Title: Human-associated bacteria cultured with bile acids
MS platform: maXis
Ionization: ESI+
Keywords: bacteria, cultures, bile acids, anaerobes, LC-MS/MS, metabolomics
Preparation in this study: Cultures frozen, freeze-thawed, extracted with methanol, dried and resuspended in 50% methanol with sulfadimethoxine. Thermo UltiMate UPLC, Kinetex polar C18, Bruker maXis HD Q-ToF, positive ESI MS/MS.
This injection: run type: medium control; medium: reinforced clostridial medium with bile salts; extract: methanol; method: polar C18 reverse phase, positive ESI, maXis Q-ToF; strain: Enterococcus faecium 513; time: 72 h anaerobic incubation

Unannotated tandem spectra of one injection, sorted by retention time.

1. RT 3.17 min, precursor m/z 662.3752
86.0956 (23), 129.1020 (8), 171.0785 (11), 185.1650 (11), 201.1217 (12), 230.1154 (11), 245.1154 (100), 263.1297 (8), 397.2405 (28), 455.2538 (8), 480.5699 (9), 496.3223 (9), 583.3186 (9), 593.3539 (9)

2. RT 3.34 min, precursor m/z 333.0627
130.0648 (12), 174.0249 (10), 174.0573 (8), 188.9200 (11), 208.0619 (9), 233.9179 (12), 239.9923 (8), 243.0382 (8), 257.0905 (12), 271.0580 (8), 289.0726 (13), 295.1882 (9), 312.9107 (15), 333.0594 (100)

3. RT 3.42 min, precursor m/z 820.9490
86.0985 (25), 143.0783 (29), 201.1175 (32), 229.1554 (20), 268.1663 (22), 333.0625 (23), 360.1901 (100), 539.4666 (16), 638.3099 (18), 644.0099 (25), 681.3429 (16), 707.3955 (57), 707.8920 (35), 708.3906 (21)

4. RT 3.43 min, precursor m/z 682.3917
86.0954 (43), 120.0800 (38), 136.0778 (22), 169.1317 (24), 197.1231 (29), 199.1120 (22), 230.1134 (22), 263.1367 (61), 280.1729 (19), 296.1970 (21), 340.1603 (23), 360.1904 (100), 361.1901 (20), 425.2530 (21)

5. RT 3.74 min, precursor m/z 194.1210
79.0529 (5), 84.9595 (6), 104.0091 (6), 107.0481 (47), 129.0671 (5), 135.0436 (100), 135.0907 (7), 136.0479 (23), 136.0967 (3), 147.9943 (6), 149.1060 (6), 164.1120 (5), 176.0520 (3)

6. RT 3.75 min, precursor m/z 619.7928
289.9405 (10), 331.9538 (13), 351.9606 (9), 353.9478 (12), 373.9598 (8), 393.9694 (28), 413.9698 (19), 415.9691 (14), 455.9883 (13), 475.9938 (32), 477.9901 (44), 540.0043 (100), 541.0127 (10), 558.0139 (40)

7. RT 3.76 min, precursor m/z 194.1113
85.9435 (7), 98.9741 (7), 105.0738 (8), 107.0485 (33), 108.0581 (7), 111.0892 (7), 123.0776 (7), 135.0441 (100), 136.0476 (29), 137.0462 (6), 167.1299 (10), 168.9474 (8), 170.9644 (7), 178.9025 (7)

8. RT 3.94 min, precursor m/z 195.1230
84.9617 (11), 92.9417 (8), 105.0427 (9), 107.0495 (70), 129.9558 (5), 133.0733 (8), 134.9210 (6), 135.0437 (100), 136.0465 (15), 154.0721 (8), 173.0481 (5), 190.9840 (6)

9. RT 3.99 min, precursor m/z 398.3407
80.9462 (13), 134.9433 (7), 135.0993 (7), 204.1464 (8), 218.0491 (8), 244.9953 (9), 253.0931 (9), 276.8773 (7), 280.1367 (7), 287.9708 (6), 298.8544 (9), 332.8935 (8), 355.0185 (11), 398.3466 (100)

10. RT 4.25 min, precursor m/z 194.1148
98.0578 (8), 107.0490 (69), 107.9595 (8), 118.9190 (9), 132.9266 (8), 135.0448 (100), 150.0938 (7), 162.1305 (14), 169.1328 (9), 169.9281 (6), 182.9211 (4)

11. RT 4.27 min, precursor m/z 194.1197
77.0361 (7), 79.0514 (6), 98.0623 (9), 105.0682 (8), 107.0473 (62), 131.9693 (6), 132.0016 (7), 135.0430 (100), 135.0944 (8), 136.0492 (21), 164.1173 (6), 178.0587 (6), 178.8861 (6), 182.9097 (6)

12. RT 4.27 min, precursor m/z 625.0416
331.9525 (3), 393.9688 (3), 455.9891 (3), 475.9954 (4), 477.9879 (6), 540.0033 (19), 558.0142 (5), 622.0287 (100), 623.0311 (19)

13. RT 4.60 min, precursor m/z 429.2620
84.0814 (8), 150.9395 (9), 157.1056 (8), 158.9222 (10), 158.9615 (9), 198.1104 (10), 221.1101 (11), 252.9970 (9), 272.9670 (8), 276.9869 (9), 289.9474 (10), 318.8534 (10), 362.8662 (8), 429.2599 (100)

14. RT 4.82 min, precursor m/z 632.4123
337.2524 (5), 355.2628 (100), 356.2668 (17), 357.2723 (3), 373.2751 (19), 374.2731 (6), 429.2295 (3), 431.2780 (17), 432.2840 (4), 437.2774 (2), 447.2411 (12), 465.2522 (19), 466.2594 (6), 483.2583 (4)

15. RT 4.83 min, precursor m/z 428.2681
107.0853 (3), 159.1153 (3), 199.1501 (3), 227.1792 (3), 245.1525 (3), 247.1680 (3), 259.1711 (3), 261.1896 (3), 337.2536 (5), 355.2631 (100), 356.2658 (32), 357.2697 (3), 373.2722 (4), 411.2217 (4)

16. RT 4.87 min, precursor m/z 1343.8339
431.2769 (28), 432.2795 (6), 839.5632 (100), 840.5703 (46), 841.5704 (14), 842.5709 (3)

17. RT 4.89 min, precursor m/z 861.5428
355.2626 (9), 373.2809 (6), 431.2263 (7), 431.2784 (27), 432.2770 (6), 447.2388 (6), 448.2440 (7), 453.2600 (100), 454.2653 (10), 465.2511 (6), 651.8730 (5), 855.5292 (7), 857.5358 (7), 861.5474 (10)

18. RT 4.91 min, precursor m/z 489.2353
80.9484 (25), 227.1821 (13), 355.2605 (15), 411.2191 (17), 429.2271 (27), 431.2805 (96), 432.2794 (13), 433.2496 (15), 447.2483 (52), 448.2413 (15), 453.2552 (29), 454.2590 (37), 465.2528 (100), 466.2537 (16)

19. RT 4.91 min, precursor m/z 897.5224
360.9163 (5), 373.2689 (5), 431.2713 (11), 453.2555 (17), 454.2438 (5), 454.2727 (6), 471.2789 (7), 489.2358 (100), 490.2431 (19), 491.2357 (23), 617.3784 (5), 712.4683 (5), 855.5190 (9), 877.5421 (6)

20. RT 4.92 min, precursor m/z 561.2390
93.0713 (10), 155.0797 (23), 159.0792 (10), 355.2656 (35), 445.2007 (16), 447.2381 (14), 461.2262 (10), 465.2572 (24), 469.2320 (13), 487.2358 (40), 488.2310 (14), 488.5341 (11), 515.2276 (100), 516.2228 (12)

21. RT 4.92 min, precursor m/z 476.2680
119.8898 (11), 199.1458 (13), 355.2624 (100), 356.2363 (15), 356.2707 (30), 380.2423 (12), 431.2759 (19), 432.2838 (52), 433.2907 (25), 447.2367 (51), 448.2529 (14), 456.2432 (15), 465.2525 (61), 466.2517 (21)

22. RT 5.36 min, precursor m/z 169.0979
81.0641 (7), 83.9729 (9), 84.9602 (100), 88.9516 (12), 105.0018 (9), 107.0598 (9), 107.0881 (11), 143.9957 (5)

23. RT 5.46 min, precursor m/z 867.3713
90.9743 (8), 101.0719 (5), 134.1028 (5), 226.9527 (6), 340.8746 (4), 414.8926 (5), 437.1993 (10), 453.1680 (100), 454.1653 (37), 455.1653 (18), 456.1592 (6), 484.7153 (6), 635.3002 (4), 730.9840 (4)

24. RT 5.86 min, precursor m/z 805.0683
357.2790 (3), 415.2819 (100), 416.2856 (21), 417.2890 (2), 433.2923 (17), 434.2955 (4), 608.4186 (2)

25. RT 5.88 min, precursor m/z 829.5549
226.9479 (3), 415.2836 (26), 416.2754 (3), 433.2930 (6), 437.1942 (45), 437.2625 (100), 438.1972 (16), 438.2690 (32), 439.1959 (4), 439.2692 (10), 455.2725 (5), 633.4130 (3), 757.5146 (6), 829.5561 (36)

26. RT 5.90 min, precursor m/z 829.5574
415.2803 (6), 416.2809 (3), 437.1943 (32), 437.2637 (100), 438.2001 (5), 438.2660 (33), 439.2020 (3), 439.2688 (5), 455.2738 (6), 633.4021 (3), 757.5200 (3), 794.5527 (3), 825.5487 (7), 829.5576 (36)

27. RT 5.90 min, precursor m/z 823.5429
135.1150 (6), 431.2457 (37), 432.2499 (15), 437.1927 (21), 437.2602 (85), 440.4800 (7), 449.2536 (35), 467.2630 (30), 591.3723 (8), 618.8994 (7), 627.3916 (8), 627.8922 (19), 628.4034 (9), 823.5367 (100)

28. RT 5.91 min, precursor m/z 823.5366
415.2823 (8), 431.2522 (18), 432.2568 (4), 437.1951 (5), 437.2623 (20), 438.2574 (4), 439.2635 (4), 449.2644 (4), 467.2764 (8), 618.3854 (5), 627.4058 (9), 627.8885 (6), 628.8912 (4), 823.5400 (100)

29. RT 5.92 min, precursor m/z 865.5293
80.9470 (18), 357.2859 (6), 357.3352 (5), 433.2968 (10), 437.2668 (32), 437.3194 (5), 452.7425 (5), 473.2386 (100), 474.2448 (23), 475.2331 (12), 476.2338 (9), 477.2268 (5), 830.5810 (7), 835.5092 (5)

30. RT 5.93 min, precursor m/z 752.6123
124.1170 (5), 145.0298 (5), 259.1296 (7), 345.2393 (6), 357.2727 (7), 358.2835 (6), 360.3243 (52), 361.3312 (12), 415.2816 (100), 416.2849 (34), 433.2934 (16), 434.2856 (8), 435.3098 (6), 622.0535 (9)

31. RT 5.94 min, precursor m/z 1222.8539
437.2638 (61), 438.2652 (17), 455.2727 (3), 824.5468 (3), 825.5482 (3), 826.5485 (3), 827.5304 (4), 829.5566 (100), 830.5605 (54), 831.5605 (11)

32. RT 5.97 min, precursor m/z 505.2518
99.0814 (10), 107.0848 (10), 240.1598 (8), 255.2114 (8), 293.1003 (9), 413.2386 (12), 415.2924 (10), 433.2887 (10), 437.1237 (8), 437.2657 (100), 438.2610 (23), 441.2264 (8), 449.3078 (7), 476.9978 (7)

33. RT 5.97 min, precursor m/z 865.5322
80.9473 (10), 82.9437 (6), 240.1373 (6), 415.2893 (9), 416.3018 (7), 437.2645 (24), 438.2765 (8), 473.2377 (100), 474.2470 (16), 475.2407 (49), 476.2357 (12), 497.0486 (6), 565.2051 (6), 825.5422 (7)

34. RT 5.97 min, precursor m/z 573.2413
132.0101 (7), 181.0789 (7), 294.2001 (6), 359.7207 (6), 375.1737 (7), 376.9437 (6), 432.2531 (8), 434.2702 (7), 437.2618 (100), 438.2655 (28), 441.2379 (7), 446.2859 (6), 493.2105 (7), 505.2545 (12)

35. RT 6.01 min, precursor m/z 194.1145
82.0242 (5), 83.9425 (4), 84.0799 (6), 102.0138 (4), 107.0485 (57), 108.0477 (10), 109.0493 (4), 128.9494 (4), 129.0670 (4), 135.0437 (100), 135.1154 (10), 136.0478 (16), 155.9844 (5)

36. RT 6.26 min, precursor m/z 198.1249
81.0681 (5), 85.0268 (7), 85.9422 (5), 91.0544 (100), 92.0557 (5), 93.9741 (5), 98.0629 (11), 124.0776 (5), 124.1098 (13), 154.0756 (6), 155.0837 (6), 169.0450 (5), 181.1126 (10), 183.0670 (7)

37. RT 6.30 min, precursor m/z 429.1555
82.9420 (11), 83.0843 (7), 90.9759 (100), 158.9637 (32), 184.1694 (8), 226.9532 (12), 228.9510 (6), 285.0902 (9), 293.2168 (8), 311.2988 (19), 387.1549 (9)

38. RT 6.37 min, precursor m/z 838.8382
158.9617 (13), 174.9509 (14), 200.9541 (25), 226.9489 (100), 296.8830 (11), 362.9213 (42), 364.9336 (12), 427.8844 (12), 430.9112 (22), 437.1955 (14), 488.8921 (18), 576.8655 (12), 631.0356 (18), 705.0601 (11)

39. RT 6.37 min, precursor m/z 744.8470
158.9634 (11), 181.0229 (6), 200.9513 (100), 201.9576 (7), 226.9536 (11), 233.1271 (9), 264.9320 (9), 378.8788 (5), 404.8394 (5), 404.9139 (11), 437.1937 (7), 464.8426 (5), 473.0711 (7), 538.4934 (6)

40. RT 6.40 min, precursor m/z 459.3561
123.0419 (8), 123.0778 (10), 132.9864 (7), 184.8891 (25), 194.9349 (7), 195.0983 (8), 200.9508 (8), 253.8800 (10), 256.1701 (8), 281.1460 (9), 415.2913 (8), 439.2263 (7), 457.2805 (8), 459.3580 (100)

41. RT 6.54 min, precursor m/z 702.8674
90.9764 (15), 158.9634 (54), 174.9514 (7), 176.9731 (7), 184.0749 (9), 226.8745 (9), 226.9517 (100), 264.9330 (8), 308.0581 (8), 360.3254 (10), 361.3332 (12), 362.3283 (10), 362.8878 (7), 368.9211 (7)

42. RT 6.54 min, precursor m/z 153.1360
82.0655 (5), 96.0795 (6), 114.0883 (5), 123.1000 (4), 125.1087 (11), 148.9749 (3), 153.1382 (100)

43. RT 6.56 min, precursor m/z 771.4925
90.9765 (25), 158.9595 (27), 183.0877 (9), 191.0299 (11), 226.9535 (100), 317.0497 (9), 325.0359 (9), 430.8430 (9), 436.2479 (8), 437.1914 (42), 438.2097 (12), 498.8260 (11), 537.4250 (8), 771.4844 (51)

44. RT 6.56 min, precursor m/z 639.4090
90.9768 (10), 128.9528 (8), 158.9689 (11), 164.9330 (9), 200.9539 (8), 230.9596 (8), 299.0664 (8), 301.1374 (14), 333.9480 (8), 416.9194 (8), 437.2563 (19), 461.3636 (9), 637.4056 (9), 639.4075 (100)

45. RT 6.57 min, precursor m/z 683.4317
164.9337 (9), 251.1293 (8), 302.8963 (7), 345.1929 (13), 350.1928 (7), 352.9012 (7), 355.2648 (8), 379.2489 (8), 412.7903 (7), 431.2122 (7), 659.5390 (9), 679.4266 (9), 680.4673 (11), 683.4330 (100)

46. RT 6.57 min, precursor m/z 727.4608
91.0538 (9), 140.0677 (22), 158.9629 (11), 200.9582 (10), 226.9511 (54), 252.8805 (17), 320.8655 (34), 321.8614 (11), 344.8054 (10), 354.9185 (10), 376.2077 (9), 388.8519 (14), 513.1508 (9), 727.4632 (100)

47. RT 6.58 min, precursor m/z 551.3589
90.9768 (7), 113.0475 (7), 127.0346 (5), 128.9538 (6), 174.9546 (9), 184.8904 (17), 200.9588 (7), 218.9251 (6), 236.1623 (7), 437.2590 (8), 505.2395 (5), 533.0038 (6), 548.6917 (7), 551.3524 (100)

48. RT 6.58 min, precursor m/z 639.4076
90.9747 (17), 174.9548 (7), 226.9487 (12), 299.0891 (7), 299.1772 (8), 301.1386 (16), 336.9199 (9), 363.8573 (7), 437.2707 (8), 466.8628 (9), 506.2422 (10), 573.2271 (14), 593.0416 (10), 639.4100 (100)

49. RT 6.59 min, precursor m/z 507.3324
128.9535 (10), 151.1468 (8), 174.9566 (8), 202.9582 (11), 240.2267 (9), 301.0041 (9), 335.2685 (8), 344.8019 (9), 346.7994 (9), 411.1192 (10), 414.7738 (10), 504.3794 (8), 505.3202 (9), 507.3276 (100)

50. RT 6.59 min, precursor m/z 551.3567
112.0464 (7), 139.0985 (8), 192.0712 (11), 255.1017 (11), 313.1722 (6), 346.2392 (13), 361.2378 (8), 437.2657 (8), 438.2586 (6), 449.3091 (7), 465.2491 (10), 519.3332 (8), 548.3781 (11), 551.3530 (100)

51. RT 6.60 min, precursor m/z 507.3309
122.0296 (10), 123.0219 (12), 155.0687 (21), 169.0830 (9), 171.0554 (9), 184.8870 (17), 254.9026 (10), 277.1437 (14), 373.1660 (12), 374.3419 (11), 403.1724 (12), 410.3059 (13), 414.7515 (11), 507.3266 (100)

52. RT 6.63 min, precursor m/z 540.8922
90.9754 (7), 109.1009 (5), 169.0480 (6), 184.8894 (7), 200.9517 (100), 244.8524 (5), 252.8745 (5), 256.2705 (9), 277.2222 (5), 284.2960 (12), 285.2945 (8), 294.8653 (8), 336.9342 (5), 538.4063 (5)

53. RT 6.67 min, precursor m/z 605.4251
128.9524 (15), 199.9691 (8), 200.9517 (100), 226.9485 (20), 227.0873 (8), 248.1380 (8), 260.8564 (7), 277.1397 (7), 336.9247 (17), 365.8250 (7), 412.7682 (7), 437.1959 (7), 496.9084 (8), 605.4243 (65)

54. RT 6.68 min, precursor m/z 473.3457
90.9772 (7), 97.0641 (4), 140.0615 (4), 147.0813 (3), 173.1255 (5), 200.9497 (17), 201.9554 (6), 212.9438 (4), 231.2644 (7), 277.1458 (4), 336.1785 (5), 337.0982 (4), 466.2728 (4), 473.3422 (100)

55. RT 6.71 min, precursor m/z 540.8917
157.0802 (6), 177.0879 (6), 189.0795 (5), 200.9517 (100), 201.9560 (21), 225.0437 (5), 256.2640 (32), 261.2175 (5), 266.8582 (8), 283.2733 (12), 302.2990 (6), 310.1390 (5), 311.2943 (7), 312.2899 (7)

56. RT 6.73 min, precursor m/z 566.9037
90.9758 (39), 158.9631 (80), 226.8748 (23), 226.9208 (11), 226.9511 (100), 283.2246 (13), 312.2887 (18), 312.3310 (18), 316.9301 (12), 362.9268 (12), 364.9336 (12), 393.2286 (13), 453.2766 (12), 519.6594 (10)

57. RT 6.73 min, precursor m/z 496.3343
83.0587 (7), 84.0650 (10), 90.9756 (100), 124.0968 (7), 147.1114 (8), 158.9644 (35), 184.8871 (7), 224.8884 (9), 226.8743 (17), 226.9536 (68), 231.1031 (7), 319.2265 (9), 494.3502 (9), 496.3323 (31)

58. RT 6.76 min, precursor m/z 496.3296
83.0569 (14), 90.9766 (65), 158.9628 (87), 159.9695 (8), 184.8870 (6), 217.1406 (7), 222.9729 (7), 226.9523 (100), 227.9537 (7), 284.8173 (7), 357.1434 (8), 437.2014 (8), 493.2388 (10), 496.3335 (37)

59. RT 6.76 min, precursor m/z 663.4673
90.9738 (10), 200.9536 (8), 216.9220 (11), 226.9457 (9), 252.8770 (24), 253.8748 (10), 258.9534 (9), 311.2984 (10), 320.8689 (22), 377.2382 (10), 426.0654 (11), 548.1975 (9), 552.3590 (9), 663.4698 (100)

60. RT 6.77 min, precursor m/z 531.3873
158.9643 (21), 191.0686 (7), 196.9746 (6), 256.9991 (6), 259.0121 (9), 283.2624 (14), 284.8481 (9), 289.0872 (7), 348.8148 (6), 363.0726 (6), 457.4479 (6), 515.2660 (7), 528.5022 (11), 531.3802 (100)
